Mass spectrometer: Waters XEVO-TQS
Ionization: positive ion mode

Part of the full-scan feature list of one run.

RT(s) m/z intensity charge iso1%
11 686.403 2.9e7 - -
19 686.403 3.2e7 - -
25 535.735 2.9e7 - -
25 714.501 2.7e7 - -
25 714.629 2.7e7 - -
26 709.061 3.4e7 - -
29 686.467 3.1e7 - -
33 326.310 3.1e7 - -
38 535.799 2.9e7 - -
38 686.723 2.9e7 - -
39 686.531 3.0e7 - -
42 686.659 3.1e7 - -
42 714.693 3.0e7 - -
45 757.193 3.4e7 - -
45 714.757 3.0e7 - -
47 239.903 3.5e7 - -
48 714.821 3.0e7 - -
48 760.521 2.8e7 - -
49 734.023 3.4e7 - -
50 694.340 3.1e7 - -
51 239.839 3.1e7 - -
53 834.127 3.1e7 - -
53 612.285 3.1e7 - -
57 714.629 2.9e7 - -
58 515.701 3.3e7 - -
59 686.659 2.9e7 - -
61 326.310 3.0e7 - -
62 240.287 3.3e7 - -
62 686.851 2.9e7 - -
63 686.531 3.1e7 - -
70 686.723 3.1e7 - -
71 714.885 2.9e7 - -
73 515.701 3.2e7 - -
73 714.821 2.8e7 - -
74 239.775 2.9e7 - -
77 362.537 3.6e7 - -
77 240.351 2.8e7 - -
77 487.603 2.6e7 - -
78 515.765 2.3e7 - -
78 388.011 2.3e7 - -
